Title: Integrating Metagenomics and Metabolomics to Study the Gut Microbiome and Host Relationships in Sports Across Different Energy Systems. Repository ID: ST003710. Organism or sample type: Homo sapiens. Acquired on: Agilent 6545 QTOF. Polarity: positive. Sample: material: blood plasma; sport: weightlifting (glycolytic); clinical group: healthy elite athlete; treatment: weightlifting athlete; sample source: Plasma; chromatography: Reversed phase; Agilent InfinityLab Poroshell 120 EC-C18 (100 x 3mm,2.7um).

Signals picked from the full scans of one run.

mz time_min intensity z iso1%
723.543 15.91 3.1e4 1 54
561.414 15.91 2.0e4 1 42
856.584 15.91 1.3e4 1 56
816.590 15.91 1.3e4 1 45
790.574 15.91 1.1e4 - -
754.537 15.91 9.8e3 - -
801.554 15.92 8.0e4 1 53
406.330 15.92 5.4e4 1 25
219.175 15.92 2.9e4 1 18
338.343 15.94 4.9e5 1 24
321.316 15.94 1.5e4 - -
384.348 15.94 1.2e4 1 27
774.599 15.97 1.2e4 - -
563.430 15.99 3.4e4 1 38
281.248 15.99 2.7e4 1 21
540.500 16.02 9.6e3 1 40
577.484 16.09 2.5e4 1 47
469.390 16.09 1.9e4 1 33
811.667 16.11 3.4e4 1 65
149.023 16.11 2.5e4 1 11
814.625 16.11 1.2e4 - -
833.647 16.11 9.8e3 - -
758.576 16.12 1.5e6 - -
780.556 16.12 1.2e6 1 53
759.577 16.12 1.2e6 1 62
808.585 16.12 3.0e5 - -
810.602 16.12 2.6e5 - -
785.590 16.12 2.5e5 - -
832.586 16.12 1.3e5 1 49
796.528 16.12 1.1e5 1 44
828.554 16.12 1.1e5 1 48
725.559 16.12 8.8e4 1 41
760.647 16.12 7.8e4 - -
804.554 16.12 6.0e4 1 48
784.647 16.12 5.5e4 1 79
796.585 16.12 3.4e4 1 45
807.635 16.12 3.1e4 - -
796.620 16.12 3.1e4 - -
792.590 16.12 3.0e4 1 55
723.542 16.12 2.6e4 - -
744.556 16.12 2.5e4 1 50
822.544 16.12 2.1e4 1 46
809.650 16.12 1.9e4 - -
790.575 16.12 1.7e4 1 49
816.590 16.12 1.6e4 1 56
824.557 16.12 1.6e4 1 51
856.584 16.12 1.6e4 1 49
854.571 16.12 1.4e4 1 50
752.522 16.12 1.4e4 1 48
746.604 16.12 1.3e4 1 50
754.537 16.12 1.2e4 1 45
848.554 16.12 1.1e4 1 44
339.183 16.12 1.1e4 - -
772.588 16.14 3.2e4 1 49
575.468 16.14 1.1e4 1 45
593.479 16.14 1.1e4 1 42
281.248 16.24 3.1e4 1 25
563.429 16.24 2.1e4 1 40
310.311 16.25 1.7e4 1 23
759.642 16.27 9.9e4 - -
730.540 16.27 3.7e4 1 48
518.370 16.27 1.5e4 - -
159.065 16.27 9.9e3 - -
696.652 16.30 1.3e4 1 53
575.468 16.32 1.3e4 - -
593.478 16.32 1.3e4 - -
579.427 16.35 1.2e4 2 58
557.414 16.39 1.2e4 2 78
535.401 16.44 1.3e4 2 51
647.514 16.48 1.6e4 1 44
494.568 16.48 1.1e4 1 40
523.437 16.48 9.9e3 1 46
336.327 16.50 1.0e4 - -
615.461 16.52 1.1e4 - -
577.484 16.53 1.3e4 - -
406.331 16.53 1.0e4 - -
640.589 16.57 3.9e4 1 45
563.429 16.58 1.6e4 1 33
684.313 16.58 1.6e4 - -
531.409 16.60 1.5e4 1 41
684.206 16.62 1.4e6 - -
685.206 16.62 1.1e6 - -
686.204 16.62 8.6e5 1 45
429.089 16.62 9.9e4 1 44
651.146 16.62 3.9e4 1 62
221.085 16.62 3.2e4 - -
281.051 16.62 2.0e4 1 26
628.195 16.62 1.4e4 1 54
666.605 16.62 1.2e4 1 45
489.056 16.62 1.0e4 1 49
416.353 16.62 1.0e4 1 38
355.070 16.63 5.7e4 1 33
341.018 16.63 1.7e4 1 34
610.579 16.63 1.4e4 1 40
295.104 16.65 1.3e4 1 33
366.374 16.67 1.4e4 1 28
832.634 16.67 1.1e4 - -
787.663 16.68 2.9e4 - -
746.571 16.70 1.5e4 - -
789.614 16.72 1.6e4 - -
730.594 16.80 2.4e4 - -
700.558 16.80 1.2e4 - -
568.429 16.81 3.8e4 1 37
656.532 16.85 1.5e4 1 44
729.592 16.86 4.7e4 - -
764.543 16.86 1.6e4 - -
612.507 16.88 1.7e4 1 39
407.389 16.90 1.9e4 1 26
681.485 16.90 1.1e4 - -
465.393 16.90 9.5e3 - -
1001.288 16.91 1.0e4 - -
998.290 16.93 1.9e4 - -
568.479 16.93 1.7e4 1 40
524.453 16.96 1.9e4 1 33
1000.289 16.96 1.7e4 - -
366.374 16.96 1.2e4 1 30
772.619 16.96 9.6e3 - -
665.462 16.98 2.0e4 1 19
480.426 16.98 1.5e4 1 27
593.479 17.00 1.2e4 1 44
615.460 17.00 1.2e4 1 41
419.374 17.00 1.1e4 - -
838.632 17.00 1.0e4 - -
880.479 17.01 1.9e4 - -
999.291 17.01 1.8e4 - -
682.548 17.01 1.0e4 1 38
673.530 17.03 2.1e4 1 46
663.456 17.05 1.9e5 1 46
680.482 17.05 2.5e4 - -
638.521 17.05 1.4e4 1 40
520.437 17.06 6.4e4 1 41
566.413 17.06 1.8e4 - -
559.473 17.06 1.2e4 1 45
567.418 17.06 1.1e4 - -
617.477 17.08 8.6e4 1 40
577.484 17.08 6.2e4 1 41
595.495 17.08 6.1e4 1 38
121.051 17.08 2.1e4 - -
633.452 17.08 1.0e4 - -
634.454 17.08 9.8e3 - -
435.348 17.08 9.7e3 1 28
522.599 17.10 1.8e4 1 42
581.240 17.10 1.4e4 - -
594.494 17.10 1.4e4 - -
584.264 17.11 1.9e5 - -
585.270 17.11 1.3e5 1 29
299.140 17.11 1.1e5 1 19
610.185 17.11 4.2e4 1 51
550.469 17.11 1.4e4 1 50
283.108 17.11 1.1e4 - -
582.247 17.11 1.0e4 - -
788.610 17.14 7.0e4 - -
352.358 17.14 1.7e4 1 26
332.332 17.14 1.3e4 - -
506.441 17.14 1.1e4 1 42
279.233 17.16 1.9e4 1 21
780.555 17.18 4.6e5 1 44
766.576 17.18 8.0e4 1 47
756.556 17.18 6.4e4 1 48
790.575 17.18 3.4e4 1 51
575.468 17.18 2.2e4 1 47
778.538 17.18 2.0e4 - -
828.553 17.18 1.9e4 1 57
818.607 17.18 1.9e4 1 49
802.538 17.18 1.6e4 1 46
830.568 17.18 1.4e4 - -
816.590 17.18 1.3e4 1 49
597.450 17.18 1.3e4 1 43
557.458 17.18 1.1e4 1 45
786.603 17.19 5.7e5 1 45
768.592 17.19 1.2e5 1 47
519.404 17.19 4.9e4 1 35
668.621 17.23 6.2e4 1 48
772.617 17.23 9.8e3 - -
689.561 17.28 4.1e4 1 42
908.508 17.28 9.9e3 - -
304.301 17.29 2.1e4 - -
881.481 17.29 1.1e4 - -
694.635 17.29 1.1e4 1 57
298.348 17.31 2.4e4 - -
638.610 17.31 2.2e4 1 46
854.572 17.31 1.7e4 - -
776.233 17.33 1.5e4 1 74
149.024 17.34 2.9e5 1 9
121.029 17.34 2.5e4 - -
413.267 17.34 2.2e4 1 27
391.285 17.34 2.1e4 1 26
167.034 17.34 1.3e4 - -
405.374 17.38 1.0e4 1 25
435.348 17.38 9.7e3 - -
855.575 17.38 9.5e3 - -
619.491 17.39 2.6e4 1 39
473.318 17.39 1.6e4 - -
1056.297 17.41 1.5e4 1 64
547.521 17.43 1.6e4 1 46
913.236 17.44 1.5e4 - -
1054.298 17.46 1.6e4 1 95
628.376 17.47 1.1e4 - -
779.543 17.47 1.0e4 - -
908.240 17.51 1.4e5 1 86
445.120 17.51 1.2e4 - -
338.344 17.52 1.4e6 1 37
675.679 17.52 1.6e5 1 48
321.316 17.52 6.3e4 1 25
371.102 17.52 1.8e4 1 33
303.305 17.52 1.5e4 - -
776.233 17.52 1.4e4 1 75
254.248 17.52 1.3e4 - -
282.280 17.52 1.2e4 - -
212.201 17.52 1.2e4 - -
226.217 17.52 1.2e4 - -
156.138 17.52 1.1e4 - -
240.232 17.52 1.1e4 - -
198.186 17.52 1.1e4 - -
114.091 17.52 1.0e4 - -
184.170 17.52 1.0e4 - -
69.070 17.52 1.0e4 - -
128.107 17.52 1.0e4 - -
270.316 17.54 1.3e4 - -
268.264 17.54 1.1e4 - -
848.273 17.56 2.2e4 - -
850.272 17.56 1.7e4 1 62
459.303 17.62 5.3e4 1 29
476.330 17.62 1.0e4 - -
760.646 17.64 5.1e4 - -
904.478 17.64 1.1e4 - -
849.274 17.66 1.9e4 - -
579.499 17.67 1.1e4 1 42
702.214 17.71 1.5e4 1 61
536.167 17.72 2.8e5 1 50
519.140 17.72 5.2e4 1 51
503.108 17.72 4.4e4 1 54
281.052 17.72 4.0e4 1 28
415.037 17.72 2.0e4 1 39
822.539 17.74 1.2e4 1 52
804.554 17.76 1.3e5 1 50
758.640 17.76 9.3e4 - -
742.576 17.76 3.8e4 - -
149.045 17.76 1.2e4 - -
784.587 17.77 6.0e5 - -
794.608 17.79 1.1e5 1 49
820.527 17.79 2.3e4 1 52
782.574 17.80 1.2e6 1 55
783.639 17.80 6.8e4 - -
743.580 17.80 2.0e4 - -
788.663 17.80 1.0e4 - -
744.590 17.82 4.0e4 1 48
619.492 17.82 3.7e4 1 43
772.618 17.82 1.3e4 - -
770.602 17.84 3.0e4 1 42
281.248 17.85 2.1e4 1 23
706.540 17.85 1.1e4 1 47
369.352 17.87 1.3e4 1 27
100.957 17.95 2.3e4 1 10
85.943 17.95 1.1e4 - -
884.498 17.97 1.0e4 - -
98.961 17.99 5.2e4 - -
77.941 18.00 1.2e4 - -
75.946 18.04 2.7e4 - -
57.935 18.04 9.6e3 - -
116.972 18.09 9.5e3 - -
453.785 18.96 1.4e4 - -
89.940 18.98 1.3e4 - -
71.929 18.99 3.0e4 - -
70.942 19.42 1.6e4 - -
246.862 19.42 1.2e4 - -
81.938 19.44 3.2e4 - -
55.935 19.44 1.5e4 - -
106.942 19.44 1.1e4 - -
99.948 19.46 1.0e5 1 4
73.945 19.46 2.9e4 - -
72.937 19.47 2.3e5 - -
90.948 19.50 6.2e4 - -
88.932 19.50 3.7e4 - -
113.964 19.52 1.6e4 - -
190.872 19.52 1.3e4 - -
105.935 19.55 2.3e4 - -
